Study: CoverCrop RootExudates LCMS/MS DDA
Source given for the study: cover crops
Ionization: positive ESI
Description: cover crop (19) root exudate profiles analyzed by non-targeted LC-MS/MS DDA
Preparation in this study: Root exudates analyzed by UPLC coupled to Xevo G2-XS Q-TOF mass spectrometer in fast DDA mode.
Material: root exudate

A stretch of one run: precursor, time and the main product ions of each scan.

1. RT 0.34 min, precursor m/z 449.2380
125.1088: 0.068
169.1058: 0.043
187.1117: 0.123
199.1049: 0.066
216.1356: 0.439
218.9022: 0.049
268.1747: 0.068
270.1821: 0.060
270.1915: 0.065
287.2124: 1.000
288.2070: 0.094
288.8799: 0.049
301.0483: 0.071
311.2029: 0.193
350.8575: 0.043
405.2487: 0.057
413.2506: 0.055
432.2318: 0.146

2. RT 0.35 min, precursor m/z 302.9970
115.0900: 0.101
129.1014: 0.092
138.9886: 0.131
139.9785: 0.092
170.9450: 0.108
175.1224: 0.306
182.9542: 0.192
182.9640: 1.000
183.9560: 0.164
194.9265: 0.304
196.9889: 0.131
198.9417: 0.164
218.9910: 0.101
222.0174: 0.092
222.9409: 0.187
222.9576: 0.113
238.9123: 0.108
242.9983: 0.237

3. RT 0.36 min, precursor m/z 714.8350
198.9444: 0.439
312.9239: 0.632
313.9247: 0.088
314.9196: 0.471
426.9108: 0.110
455.9133: 0.080
458.8580: 0.086
502.0935: 0.124
557.8590: 0.089
580.8632: 0.098
582.8619: 0.211
583.8517: 0.134
622.8354: 1.000
623.8411: 0.566
627.7880: 0.091
657.8696: 0.110
673.8495: 0.104
697.8486: 0.085

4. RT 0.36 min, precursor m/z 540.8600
198.9402: 0.497
214.9203: 0.459
312.9198: 1.000
313.9242: 0.130
328.9022: 0.145
338.9177: 0.160
339.9203: 0.239
339.9336: 0.255
344.8773: 0.249
426.8903: 0.271
426.9171: 0.201
427.8932: 0.130
427.9077: 0.315
442.8738: 0.286
442.8923: 0.166
453.9054: 0.864
454.8818: 0.185
454.9059: 0.278

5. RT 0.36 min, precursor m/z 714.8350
198.9429: 0.836
214.9218: 0.145
312.9135: 0.821
312.9321: 0.458
313.9188: 0.195
314.9160: 0.373
328.9189: 0.161
442.8795: 0.277
466.8844: 0.255
559.8556: 0.147
560.8714: 0.175
581.8503: 0.184
582.8577: 0.338
582.8876: 0.226
621.8536: 0.173
622.8397: 1.000
623.8405: 0.627
696.8461: 0.134

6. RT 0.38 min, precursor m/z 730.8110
214.9189: 1.000
312.9315: 0.252
328.9041: 1.000
329.8901: 0.158
330.9091: 0.185
444.8771: 0.185
474.8299: 0.159
564.8808: 0.180
576.8293: 0.252
576.8491: 0.298
607.8629: 0.721
608.8643: 0.260
620.8461: 0.211
625.8329: 0.170
626.8435: 0.177
638.8202: 0.245
639.8317: 0.293
639.8546: 0.216

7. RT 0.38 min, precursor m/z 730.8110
214.9155: 0.559
300.9034: 0.174
313.9326: 0.241
328.8990: 1.000
344.8778: 0.157
458.8586: 0.261
460.8528: 0.166
557.8831: 0.202
574.8370: 0.281
575.8243: 0.166
580.8654: 0.168
607.8615: 0.253
620.8431: 0.174
621.8400: 0.356
638.8204: 0.327
639.8160: 0.300
684.9337: 0.171
695.8483: 0.171

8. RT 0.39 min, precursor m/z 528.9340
238.9279: 0.058
239.0289: 0.060
267.0125: 0.057
285.0240: 0.544
285.0361: 0.238
286.0260: 0.067
299.0414: 0.076
301.0033: 0.435
328.8957: 0.063
353.9023: 0.087
368.8844: 0.091
399.0041: 0.193
413.0174: 0.125
414.9696: 0.288
414.9846: 1.000
415.0164: 0.120
415.9843: 0.115
423.9269: 0.078

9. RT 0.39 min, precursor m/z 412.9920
170.9518: 0.060
198.9457: 0.064
214.9118: 0.067
214.9226: 0.107
253.0384: 0.030
263.0202: 0.020
281.0294: 0.250
282.0286: 0.034
282.0404: 0.027
283.0620: 0.031
284.0724: 0.019
285.0246: 0.041
299.0403: 1.000
300.0336: 0.032
300.0478: 0.088
300.0655: 0.033
307.1001: 0.022
336.8518: 0.067

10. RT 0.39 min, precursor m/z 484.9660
214.9192: 1.000
215.9205: 0.097
285.0276: 0.198
299.0354: 0.108
315.0215: 0.130
328.8951: 0.123
334.8514: 0.317
352.9975: 0.155
371.1001: 0.250
371.1173: 0.663
371.1473: 0.260
372.1054: 0.095
402.9970: 0.110
420.9789: 0.645
421.0162: 0.384
421.9744: 0.304
438.9876: 0.094
441.0353: 0.160

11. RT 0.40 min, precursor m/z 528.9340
112.9063: 0.156
253.0448: 0.847
285.0259: 0.932
285.0419: 0.320
299.0466: 0.221
300.9961: 0.156
328.8954: 0.138
344.8748: 0.147
367.0293: 0.406
397.1601: 0.153
398.0681: 0.199
398.9981: 0.233
399.0150: 0.153
414.9773: 1.000
414.9918: 0.615
415.0109: 0.281
436.9859: 0.165
465.9573: 0.171

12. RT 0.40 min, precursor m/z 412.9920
169.9632: 0.072
170.9483: 0.057
214.9203: 0.099
235.0496: 0.059
247.2158: 0.070
252.0096: 0.055
265.0541: 0.068
281.0331: 0.404
282.0301: 0.093
283.0547: 0.056
284.1582: 0.060
285.0285: 0.056
299.0411: 1.000
300.0429: 0.251
317.0011: 0.061
351.0991: 0.080
368.1364: 0.058
369.1487: 0.133

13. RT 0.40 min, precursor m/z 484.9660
214.9239: 0.193
215.9287: 0.179
239.0402: 0.287
241.0298: 0.154
255.0181: 0.182
271.9916: 0.258
285.0276: 0.360
301.0132: 0.284
323.1590: 0.221
371.1105: 1.000
371.1486: 0.165
372.1094: 0.384
401.1147: 0.238
420.9640: 0.386
420.9850: 0.655
421.9820: 0.193
439.0348: 0.281
467.0803: 0.323

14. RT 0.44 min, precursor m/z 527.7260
97.0298: 0.015
139.9156: 1.000
176.1214: 0.015
197.1073: 0.017
207.0531: 0.021
222.9879: 0.015
240.8633: 0.205
240.8732: 0.113
245.0780: 0.018
280.9377: 0.016
321.0898: 0.022
331.1146: 0.018
355.0502: 0.018
357.9473: 0.020
380.9207: 0.017
412.0561: 0.028
422.2367: 0.019
464.8880: 0.052

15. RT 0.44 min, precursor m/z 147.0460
56.0478: 0.109
60.0800: 0.060
69.0562: 0.051
84.0429: 1.000
84.0474: 0.366
84.0832: 0.044
85.0509: 0.087
86.0949: 0.060
113.0228: 0.058

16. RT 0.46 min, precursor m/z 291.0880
69.0381: 0.132
81.0362: 0.200
84.0443: 0.212
97.0256: 0.172
97.0341: 0.126
98.0617: 0.159
100.0451: 0.147
104.1060: 0.159
114.0543: 0.202
114.0645: 0.395
129.0703: 0.136
130.0514: 1.000
162.0554: 0.261
162.0669: 0.186
174.0486: 0.139
182.0857: 0.177
194.0876: 0.201
208.0562: 0.306

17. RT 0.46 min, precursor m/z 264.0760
73.0264: 0.047
73.0331: 0.105
84.0435: 0.281
84.0495: 0.092
97.0294: 0.079
112.0395: 0.035
119.0168: 1.000
126.0586: 0.067
129.0725: 0.044
130.0501: 0.142
131.0564: 0.046
138.0543: 0.102
138.0627: 0.039
140.0681: 0.061
143.0620: 0.037
152.0751: 0.068
163.1333: 0.045
200.0530: 0.040

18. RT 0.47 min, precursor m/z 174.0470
56.0495: 0.112
70.0256: 0.175
70.0654: 1.000
70.0719: 0.135
82.0643: 0.141
82.0690: 0.125
84.0459: 0.281
85.0292: 0.525
87.0430: 0.086
95.0141: 0.206
110.0679: 0.096
111.0331: 0.096
114.0568: 0.177
115.0646: 0.076
119.0345: 0.076
128.0699: 0.631
130.0620: 0.198
131.0719: 0.121

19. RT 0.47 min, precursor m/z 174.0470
70.0306: 0.087
70.0642: 1.000
71.0675: 0.113
84.0427: 0.131
84.0486: 0.090
85.0276: 0.063
86.0563: 0.086
91.0593: 0.082
95.0135: 0.072
95.0519: 0.063
96.0437: 0.074
100.0421: 0.076
119.0354: 0.113
128.0396: 0.113
128.0725: 0.303
130.0583: 0.112
130.0680: 0.154
131.0738: 0.150

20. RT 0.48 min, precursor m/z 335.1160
86.0698: 0.076
108.0844: 0.083
110.0776: 0.076
114.0987: 0.085
127.0894: 0.093
128.0726: 0.082
130.0486: 0.111
130.0842: 0.115
130.0931: 0.081
137.0719: 0.359
150.0766: 0.080
155.0777: 0.226
155.0873: 0.114
173.0931: 1.000
174.0817: 0.180
207.1595: 0.088
318.1831: 0.098
335.1133: 0.107

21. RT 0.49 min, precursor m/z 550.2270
112.0508: 0.022
225.0704: 0.023
244.1603: 0.039
245.0690: 0.023
250.1426: 0.033
265.0736: 0.024
352.1690: 0.024
370.1851: 0.344
371.1905: 0.045
373.0690: 0.027
406.2098: 0.044
514.2336: 0.325
515.2203: 0.027
515.2372: 0.032
532.2393: 1.000
533.2347: 0.119
533.2652: 0.076
533.3318: 0.024

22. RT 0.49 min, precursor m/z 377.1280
114.0508: 0.050
114.0571: 0.068
116.0718: 0.059
130.0496: 0.050
150.0898: 0.050
151.0934: 0.044
161.0690: 0.103
161.0775: 0.065
179.0778: 0.104
179.0877: 0.143
197.0929: 0.283
215.1027: 1.000
216.1072: 0.073
216.1222: 0.165
242.1024: 0.043
293.1465: 0.065
293.1595: 0.084
360.1529: 0.043

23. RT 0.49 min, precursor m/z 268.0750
70.0612: 0.042
71.0494: 0.038
98.0634: 0.031
110.0729: 0.214
119.0332: 0.029
119.0431: 0.038
120.0804: 0.035
127.0769: 0.038
136.0620: 1.000
137.0676: 0.032
138.0540: 0.107
138.0603: 0.033
146.0582: 0.038
152.0647: 0.032
164.0707: 0.210
182.0864: 0.041
210.0721: 0.067
210.0841: 0.049

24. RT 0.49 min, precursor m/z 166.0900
80.0288: 0.098
92.0493: 0.108
94.0302: 0.123
96.0693: 0.131
106.0665: 0.196
109.0756: 0.282
110.0348: 0.102
115.0566: 0.118
120.0827: 0.422
121.0283: 0.107
121.0882: 0.754
122.0960: 1.000
124.0519: 0.134
135.0321: 0.146
148.1154: 0.199
149.0480: 0.386
149.0760: 0.135
166.0860: 0.254

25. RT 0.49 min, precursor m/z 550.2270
112.0915: 0.030
147.0513: 0.036
178.1264: 0.036
306.1232: 0.063
342.1886: 0.040
370.1769: 0.142
370.1979: 0.226
371.1883: 0.085
371.2100: 0.043
388.1959: 0.071
388.2119: 0.046
389.1278: 0.041
514.2039: 0.032
514.2183: 0.059
514.2386: 0.180
515.2511: 0.059
532.2382: 1.000
533.2401: 0.241

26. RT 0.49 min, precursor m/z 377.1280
109.0335: 0.210
110.0603: 0.161
114.0555: 0.922
127.0395: 0.099
128.0703: 0.234
129.0551: 0.101
161.0748: 0.137
174.0772: 0.470
179.0846: 0.493
197.0936: 0.564
198.1187: 0.151
215.1036: 1.000
216.1081: 0.126
216.1256: 0.693
217.1251: 0.141
293.1480: 0.146
293.1620: 0.220
341.1704: 0.248

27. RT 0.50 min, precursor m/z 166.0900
70.0710: 0.186
80.0512: 0.210
80.0570: 0.199
93.0599: 0.358
94.0308: 0.189
106.0648: 0.480
107.0777: 0.253
108.0366: 0.194
109.0757: 0.517
110.0900: 0.203
120.0676: 0.206
120.0765: 0.398
120.0854: 0.805
121.0874: 0.694
122.0962: 1.000
125.0766: 0.202
148.1163: 0.636
150.0527: 0.200

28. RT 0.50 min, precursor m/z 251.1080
70.0654: 0.032
84.0439: 0.082
84.0862: 0.033
85.0286: 0.166
105.0683: 0.038
110.0732: 0.030
117.0604: 0.031
122.0977: 1.000
130.0495: 0.242
131.0525: 0.047
146.0596: 0.146
146.0686: 0.040
162.0907: 0.101
162.0992: 0.034
186.1032: 0.036
191.0932: 0.084
205.1260: 0.036
205.1419: 0.062

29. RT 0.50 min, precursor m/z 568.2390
178.1219: 0.121
226.0722: 0.034
226.1425: 0.034
226.1533: 0.035
242.1397: 0.112
244.1575: 0.275
245.1691: 0.039
262.1664: 0.065
328.1820: 0.100
331.0757: 0.033
388.1957: 0.126
404.1897: 0.126
404.2049: 0.112
532.2355: 0.031
550.2476: 1.000
550.2756: 0.112
551.2399: 0.117
551.2642: 0.130

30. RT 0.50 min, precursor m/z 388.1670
130.0512: 0.093
149.0721: 0.058
169.0512: 0.058
244.0700: 0.056
244.1629: 0.061
250.1436: 0.102
252.1627: 0.056
259.1134: 0.062
262.1512: 0.056
268.1524: 0.069
270.0997: 0.115
280.1592: 0.061
287.0887: 0.060
288.1072: 0.111
342.1877: 0.102
352.1743: 0.055
370.1887: 1.000
371.1920: 0.369

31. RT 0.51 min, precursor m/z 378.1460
85.0296: 0.168
96.0554: 0.143
114.0564: 1.000
128.0719: 0.630
129.0721: 0.117
169.0518: 0.112
174.0768: 0.577
180.0874: 0.108
198.1148: 0.119
199.1240: 0.129
216.1242: 0.090
217.1080: 0.195
300.1092: 0.119
318.1218: 0.090
320.1334: 0.158
332.0084: 0.094
342.1621: 0.090
363.9999: 0.094

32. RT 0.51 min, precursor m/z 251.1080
84.0454: 0.053
85.0281: 0.259
96.0518: 0.058
104.9991: 0.051
122.0968: 1.000
123.0940: 0.078
124.0903: 0.057
127.0443: 0.059
130.0486: 0.546
146.0608: 0.202
160.1093: 0.087
164.0724: 0.079
171.0882: 0.057
191.0916: 0.050
192.0723: 0.043
192.1012: 0.090
206.1259: 0.079
216.1393: 0.049

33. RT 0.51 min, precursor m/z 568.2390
178.1230: 0.128
208.1304: 0.053
226.1435: 0.042
227.1508: 0.045
228.1593: 0.069
242.1286: 0.046
242.1427: 0.082
244.1536: 0.225
244.1640: 0.077
262.1682: 0.108
370.1947: 0.044
388.1911: 0.054
388.2097: 0.068
404.1911: 0.235
405.1927: 0.051
406.2069: 0.047
550.2504: 1.000
551.2528: 0.272

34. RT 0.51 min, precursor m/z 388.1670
122.0620: 0.086
172.1328: 0.079
210.0746: 0.103
213.0928: 0.086
244.1405: 0.100
244.1565: 0.145
250.1413: 0.124
253.0484: 0.075
264.1754: 0.112
268.1533: 0.092
270.1016: 0.106
288.1074: 0.127
293.9289: 0.090
342.1915: 0.106
352.1748: 0.159
370.1873: 1.000
371.1830: 0.158
371.1992: 0.152

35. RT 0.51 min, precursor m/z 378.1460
109.0286: 0.131
112.0879: 0.074
114.0552: 1.000
115.0580: 0.072
127.0374: 0.155
128.0739: 0.139
145.0488: 0.083
156.0704: 0.102
174.0768: 0.700
198.1240: 0.094
217.1028: 0.100
227.1205: 0.072
283.1627: 0.078
294.1550: 0.090
295.1655: 0.076
316.1770: 0.070
320.1108: 0.140
324.1732: 0.076

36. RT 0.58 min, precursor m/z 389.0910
122.0237: 0.303
131.0947: 0.326
140.0764: 0.472
146.9464: 0.326
180.0845: 0.337
187.0636: 0.292
209.1305: 0.292
216.8650: 0.292
227.1071: 0.405
239.1049: 0.337
240.0858: 0.382
242.9758: 0.371
264.0938: 0.303
287.0787: 0.292
329.0870: 1.000
346.1065: 0.517
347.1158: 0.899
371.1900: 0.405

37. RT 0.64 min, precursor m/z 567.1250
178.1216: 0.511
189.0280: 0.617
242.1459: 0.660
244.1500: 0.851
282.0850: 0.638
321.9826: 1.000
351.9471: 0.404
356.9784: 0.766
359.0569: 0.724
416.1057: 0.553
420.0891: 0.511
430.2047: 0.447
450.0837: 0.426
479.2163: 0.447
479.9681: 0.553
550.1149: 0.489
550.2537: 0.447
556.9474: 0.511

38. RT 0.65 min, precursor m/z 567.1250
139.0541: 0.408
176.0728: 0.449
183.0234: 0.449
192.1196: 1.000
238.0769: 0.734
263.0735: 0.408
286.0131: 0.428
286.0554: 0.408
312.0713: 0.612
335.0516: 0.428
353.8663: 0.449
386.0743: 0.408
393.0293: 0.408
394.9911: 0.734
522.1056: 0.469
524.1406: 0.510
550.2177: 0.857
550.9907: 0.510

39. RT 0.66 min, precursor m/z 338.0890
107.0857: 0.040
110.0695: 0.067
129.0597: 0.047
130.0991: 0.072
135.0299: 0.313
136.0667: 0.060
136.0769: 0.097
137.0834: 0.052
152.0564: 1.000
152.0679: 0.409
153.0606: 0.064
169.0267: 0.049
175.1157: 0.107
175.1269: 0.090
180.1253: 0.044
196.1188: 0.049
243.1115: 0.047
262.1178: 0.064

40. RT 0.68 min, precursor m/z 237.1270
70.0656: 0.398
72.0850: 0.090
81.0705: 0.161
84.0470: 0.105
102.0541: 0.086
109.0774: 0.059
110.0601: 0.055
116.0781: 0.107
119.0891: 0.065
122.0260: 0.082
122.0965: 1.000
122.1049: 0.189
123.0821: 0.078
124.0696: 0.057
144.0816: 0.063
174.0726: 0.057
176.1080: 0.086
177.9223: 0.057

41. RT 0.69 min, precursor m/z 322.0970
81.0352: 0.096
84.0798: 0.144
100.9854: 0.075
125.0270: 0.115
130.0841: 0.101
130.0912: 0.294
136.0608: 1.000
136.0759: 0.176
138.0771: 0.130
139.0885: 0.077
141.1046: 0.075
144.0667: 0.207
148.0843: 0.082
158.0155: 0.087
175.1221: 0.111
217.9254: 0.108
245.0852: 0.137
261.1067: 0.084

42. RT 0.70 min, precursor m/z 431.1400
112.0855: 0.182
113.0761: 0.129
156.0887: 0.103
175.1258: 0.167
207.9390: 0.094
211.0555: 0.101
215.0793: 0.145
235.0364: 0.094
251.1025: 0.377
252.1001: 0.085
269.1135: 1.000
269.1344: 0.103
269.1647: 0.085
270.1137: 0.172
270.1258: 0.108
270.1414: 0.109
271.0367: 0.096
288.1859: 0.096

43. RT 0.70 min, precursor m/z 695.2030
222.1230: 0.010
247.1217: 0.011
247.1362: 0.015
273.1483: 0.013
288.1172: 0.011
308.1360: 0.010
339.9680: 0.011
346.1100: 0.015
403.0707: 0.010
409.1519: 0.013
410.1725: 0.013
481.9875: 0.010
528.5542: 0.011
534.1718: 0.012
636.1051: 0.014
638.2330: 0.011
668.2219: 0.011
695.2112: 1.000

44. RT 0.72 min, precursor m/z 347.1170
124.0449: 0.036
125.0692: 0.382
125.0827: 0.068
127.0850: 0.020
129.1029: 0.027
136.0543: 0.025
136.0631: 0.094
139.0848: 0.045
145.0031: 0.036
155.0784: 0.029
167.0877: 0.023
173.1310: 0.035
185.0928: 1.000
186.0959: 0.115
213.1529: 0.028
237.0557: 0.025
274.1000: 0.031
284.1161: 0.024

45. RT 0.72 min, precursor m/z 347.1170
123.0573: 0.050
125.0687: 0.303
125.0754: 0.304
126.0173: 0.036
128.0540: 0.041
129.1020: 0.069
130.0968: 0.038
136.0557: 0.124
136.0651: 0.308
155.0809: 0.093
167.0806: 0.077
172.0306: 0.047
181.0350: 0.035
185.0916: 1.000
186.0963: 0.096
191.0571: 0.034
214.0932: 0.034
218.1039: 0.044

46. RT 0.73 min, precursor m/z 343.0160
70.0694: 0.085
84.9627: 0.122
116.0716: 0.168
121.9916: 0.075
122.0001: 0.081
140.0005: 0.221
153.0415: 0.089
155.0756: 0.195
167.9980: 1.000
168.0712: 0.087
168.0893: 0.146
171.0508: 0.075
205.0284: 0.084
205.0423: 0.104
205.0724: 0.083
214.0059: 0.083
297.0526: 0.075
298.0912: 0.087

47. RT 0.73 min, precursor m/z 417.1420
70.0644: 0.135
86.0985: 0.084
114.0889: 0.080
116.0725: 0.073
130.0494: 0.082
147.0818: 0.069
172.9833: 0.066
187.9225: 0.109
198.0865: 0.091
214.1028: 0.104
221.0062: 0.173
224.1161: 0.075
237.0772: 1.000
237.1273: 0.095
238.0772: 0.115
272.0647: 0.275
312.8722: 0.100
417.1381: 0.122

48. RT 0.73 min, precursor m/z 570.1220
240.0390: 0.205
254.0526: 0.188
255.0441: 0.242
313.0055: 0.274
313.0293: 0.255
314.0336: 0.150
315.0595: 0.260
332.0994: 0.195
346.1026: 0.134
348.0712: 0.519
348.0932: 0.330
374.0879: 0.161
375.0893: 0.180
390.0900: 0.200
408.0915: 1.000
460.1440: 0.130
504.1353: 0.202
510.1198: 0.177

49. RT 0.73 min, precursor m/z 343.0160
84.0411: 0.066
112.0486: 0.112
121.9904: 0.299
122.0038: 0.068
130.0465: 0.138
140.0023: 0.547
140.0109: 0.301
167.9970: 1.000
168.9983: 0.073
171.0489: 0.097
179.0277: 0.056
205.0264: 0.144
205.0600: 0.065
223.0502: 0.056
235.0591: 0.071
251.0355: 0.095
267.1022: 0.058
326.0856: 0.061

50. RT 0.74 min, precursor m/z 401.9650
84.0844: 0.152
101.0318: 0.099
157.0117: 0.111
164.0418: 0.137
173.0400: 0.142
185.9754: 0.170
202.9875: 0.150
203.0030: 0.094
204.0215: 0.152
205.0113: 0.178
205.0227: 0.119
208.9509: 0.188
217.0298: 0.271
241.0029: 0.114
241.1247: 0.152
249.0021: 1.000
280.9695: 0.520
394.0151: 0.096

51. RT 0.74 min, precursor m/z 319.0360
100.9942: 0.120
126.0106: 0.141
144.0236: 1.000
145.9628: 0.157
153.0563: 0.123
162.0343: 0.094
172.0131: 0.149
191.0424: 0.327
191.9748: 0.421
209.0527: 0.955
221.1282: 0.214
227.0560: 0.246
227.0692: 0.174
237.0509: 0.113
255.0479: 0.163
255.0602: 0.445
260.1158: 0.133
302.1039: 0.097

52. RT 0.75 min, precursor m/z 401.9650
145.0058: 0.122
147.0222: 0.565
164.0816: 0.135
167.9959: 0.105
171.0233: 0.222
184.9858: 0.095
202.9903: 0.109
203.0002: 0.181
203.0130: 0.214
208.9619: 0.105
210.1241: 0.110
216.9502: 0.099
217.0356: 0.334
218.0486: 0.099
225.1725: 0.101
249.0013: 1.000
249.9982: 0.279
280.9737: 0.095

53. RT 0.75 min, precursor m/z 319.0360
70.0685: 0.093
142.0951: 0.100
144.0238: 0.697
145.9580: 0.155
152.0579: 0.107
162.0373: 0.153
172.0185: 0.292
172.0295: 0.111
179.0770: 0.121
191.0213: 0.177
191.9712: 0.121
209.0518: 1.000
209.0629: 0.165
210.0438: 0.098
218.9889: 0.272
227.0625: 0.312
255.0556: 0.339
302.1397: 0.102

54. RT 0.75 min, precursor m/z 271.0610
68.0520: 0.098
71.0709: 0.066
84.0471: 1.000
98.0297: 0.086
110.0743: 0.136
111.0860: 0.066
111.9820: 0.078
114.0591: 0.269
121.9963: 0.166
130.0482: 0.517
138.1222: 0.116
139.9786: 0.118
155.9808: 0.164
174.0992: 0.174
189.0567: 0.102
191.0478: 0.102
207.0643: 0.092
222.0795: 0.084

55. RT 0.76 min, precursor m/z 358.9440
84.0467: 0.219
117.0434: 0.129
141.1006: 0.173
155.9728: 0.376
157.9925: 0.139
179.0874: 0.119
183.9678: 0.319
185.9913: 0.216
191.0075: 0.122
197.0947: 0.170
201.9727: 0.306
201.9839: 0.105
220.9994: 1.000
221.0112: 0.451
223.0701: 0.170
239.0153: 0.133
267.0027: 0.190
277.0931: 0.175

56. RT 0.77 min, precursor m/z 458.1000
126.0221: 0.430
150.9820: 0.342
165.1165: 0.410
167.9964: 0.400
201.9658: 0.547
203.0462: 0.371
205.0683: 0.352
209.1071: 0.469
222.0498: 0.557
236.0664: 0.557
237.0568: 0.381
267.0100: 0.364
278.0591: 0.537
283.0602: 1.000
283.0766: 0.400
283.1227: 0.518
294.1006: 0.410
415.1501: 0.361

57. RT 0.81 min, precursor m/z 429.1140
110.0951: 0.422
140.0021: 0.438
169.0126: 0.422
177.9928: 0.438
192.1474: 0.469
199.0869: 0.547
225.1041: 0.391
237.0585: 0.563
238.0592: 0.453
251.0658: 0.594
263.0709: 0.516
267.0951: 1.000
283.9987: 0.391
300.0468: 0.782
300.0985: 0.704
399.1316: 0.438
399.1575: 0.391
422.1705: 0.610

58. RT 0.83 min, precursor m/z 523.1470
104.0555: 0.214
139.9602: 0.397
165.0544: 0.301
182.0861: 1.000
242.0677: 0.159
300.0483: 0.167
330.9949: 0.159
361.0389: 0.175
378.9189: 0.238
392.9575: 0.175
395.0722: 0.238
398.0253: 0.238
399.0036: 0.222
403.9470: 0.317
448.2680: 0.198
507.0802: 0.294
513.2215: 0.222
523.1508: 0.825

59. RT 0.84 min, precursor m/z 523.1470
86.0982: 0.292
91.0514: 0.427
129.0716: 0.303
147.0595: 0.506
165.0615: 0.292
182.0819: 0.427
215.0659: 1.000
226.0898: 0.303
238.9487: 0.955
305.0333: 0.270
312.9541: 0.427
314.0906: 0.348
315.9868: 0.292
360.0291: 0.281
404.1378: 0.472
434.8941: 0.281
441.2023: 0.303
468.9366: 0.573

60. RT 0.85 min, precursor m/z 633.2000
132.0496: 0.579
133.1090: 0.868
214.0744: 0.579
229.0183: 0.552
244.0810: 0.552
253.0805: 0.552
265.0880: 0.763
291.1214: 0.526
356.1395: 0.631
371.9456: 0.737
398.1349: 0.526
408.1645: 0.763
454.1077: 0.631
471.0879: 1.000
490.2366: 0.631
535.1418: 0.763
560.9240: 0.579
570.2597: 0.684

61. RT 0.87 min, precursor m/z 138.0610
77.0403: 0.340
77.0451: 0.289
78.0406: 0.172
91.0519: 0.639
91.0577: 0.343
92.0510: 0.267
93.0700: 0.197
94.0651: 1.000
94.0731: 0.218
95.0615: 0.224
95.0702: 0.633
95.0757: 0.776
96.0815: 0.336
108.0815: 0.465
108.0887: 0.437
110.0960: 0.436
120.0812: 0.280
123.0617: 0.197

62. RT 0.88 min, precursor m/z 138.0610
77.0409: 0.354
80.0510: 0.156
81.0462: 0.150
88.1121: 0.131
91.0565: 0.316
92.0496: 0.493
93.0685: 0.177
94.0653: 1.000
94.0703: 0.285
95.0724: 0.116
103.0555: 0.196
105.0646: 0.109
108.0720: 0.107
108.0847: 0.252
110.1010: 0.174
120.0813: 0.263
121.0873: 0.169
122.0605: 0.349

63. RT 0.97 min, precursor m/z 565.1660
132.1010: 1.000
174.0490: 0.364
243.1170: 0.500
256.0759: 0.394
277.1012: 0.682
300.9883: 0.454
301.1109: 0.394
302.0811: 0.485
310.1714: 0.364
342.1440: 0.348
350.1082: 0.439
354.0121: 0.545
368.0769: 0.409
403.1181: 0.364
414.3861: 0.379
463.1375: 0.833
499.0976: 0.515
520.1049: 0.364

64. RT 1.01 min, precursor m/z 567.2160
127.0395: 0.070
133.0995: 0.092
226.1065: 0.074
238.0711: 0.188
244.1628: 0.090
256.0804: 1.000
256.0940: 0.405
257.0896: 0.148
274.1033: 0.217
303.0334: 0.284
352.1546: 0.074
352.1748: 0.080
388.1974: 0.082
404.1863: 0.065
406.1695: 0.119
418.1223: 0.073
438.0597: 0.078
550.2452: 0.132

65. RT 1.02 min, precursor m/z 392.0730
84.0798: 0.051
88.0436: 0.058
128.0739: 0.058
130.0468: 0.066
136.0823: 0.060
138.0573: 0.079
140.9958: 0.290
141.0043: 1.000
168.0641: 0.063
213.0216: 0.109
216.0317: 0.072
216.9849: 0.100
254.8385: 0.060
261.2094: 0.063
314.1429: 0.067
318.1290: 0.153
344.1283: 0.077
348.1094: 0.056

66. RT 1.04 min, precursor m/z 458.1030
115.0904: 0.421
132.1081: 0.587
154.0856: 0.211
164.1143: 0.203
200.1095: 0.218
212.0564: 0.331
225.1810: 0.248
226.1542: 0.248
243.9906: 0.203
260.0516: 0.286
278.0645: 1.000
279.0741: 0.346
280.0843: 0.203
296.0776: 0.271
300.1031: 0.526
318.1420: 0.211
375.1233: 0.286
378.1765: 0.226

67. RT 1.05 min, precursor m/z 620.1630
140.0772: 0.204
227.0551: 0.119
268.9709: 0.106
323.0349: 0.106
332.0470: 0.226
376.1374: 0.235
410.0906: 0.190
472.0878: 0.124
490.1243: 0.097
520.1570: 0.106
523.0336: 0.097
523.0831: 0.115
542.1359: 0.239
602.1761: 0.270
602.2438: 0.195
603.1536: 0.208
603.1939: 0.217
620.1669: 1.000

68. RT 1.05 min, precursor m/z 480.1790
112.0812: 0.667
132.1033: 0.958
151.0865: 1.000
158.0814: 0.521
169.0638: 0.604
197.0823: 0.542
202.1145: 0.688
209.1000: 0.688
232.0280: 0.709
244.9841: 0.542
246.0804: 0.563
253.0063: 0.688
296.1084: 0.688
303.0684: 0.709
303.1629: 0.688
305.0149: 0.521
350.0889: 0.855
435.1947: 0.521

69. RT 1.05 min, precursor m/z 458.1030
140.0758: 0.374
152.0617: 0.461
158.9995: 0.312
213.1273: 0.823
214.0712: 0.317
244.0796: 0.324
260.0593: 0.337
260.0717: 0.486
260.0884: 0.574
265.0463: 0.437
278.0709: 1.000
278.1269: 0.773
278.1807: 0.337
282.1115: 0.337
327.0504: 0.374
327.1270: 0.586
375.1536: 0.437
378.1993: 0.324

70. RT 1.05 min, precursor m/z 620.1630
267.0092: 0.872
311.0676: 0.574
331.0319: 1.000
339.0991: 0.447
354.1317: 0.511
366.0665: 0.787
388.0943: 0.532
389.0971: 0.596
444.0408: 0.489
453.1636: 0.936
454.0045: 0.702
506.8285: 0.532
543.2177: 0.702
574.0992: 0.553
601.1563: 0.617
602.1527: 0.553
602.1729: 0.553
604.1653: 0.851

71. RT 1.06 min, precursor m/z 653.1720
133.1012: 0.161
187.0739: 0.215
215.1571: 0.188
247.1207: 0.188
313.1167: 0.242
330.1656: 0.141
407.0707: 0.141
421.1089: 0.148
436.0802: 0.141
436.1812: 0.168
461.0857: 0.175
474.2044: 0.242
556.1204: 0.155
588.0137: 0.182
593.0867: 0.161
618.1473: 0.148
634.9495: 0.511
653.1746: 1.000

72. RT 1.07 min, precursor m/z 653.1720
86.1028: 0.417
132.1009: 0.688
169.0656: 0.479
283.1338: 0.458
317.0597: 0.375
324.1099: 0.417
377.9742: 0.396
380.1276: 1.000
389.9993: 0.417
401.1387: 0.375
405.1191: 0.396
438.1330: 0.458
445.0623: 0.458
454.2041: 0.500
466.1566: 0.917
478.0983: 0.375
491.0042: 0.396
512.0320: 0.521

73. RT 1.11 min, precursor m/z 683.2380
176.0659: 0.439
215.1089: 0.579
269.1654: 0.491
341.0197: 0.474
346.0885: 0.368
357.9801: 0.421
367.0757: 0.421
374.0379: 0.386
386.0489: 0.386
390.1339: 0.439
415.1030: 0.824
424.9067: 0.526
451.1232: 0.368
469.9200: 0.421
498.9798: 0.386
624.6862: 1.000
665.2327: 0.754
666.2362: 0.737

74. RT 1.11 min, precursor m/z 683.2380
179.0815: 0.206
215.0926: 0.237
215.1003: 1.000
216.1108: 0.546
217.0676: 0.216
268.1047: 0.288
391.0830: 0.381
416.0832: 0.278
419.1143: 0.247
481.1785: 0.268
503.1949: 0.247
580.2617: 0.247
580.3142: 0.227
625.2884: 0.278
640.0319: 0.216
665.2635: 0.566
666.2075: 0.299
666.2358: 0.247
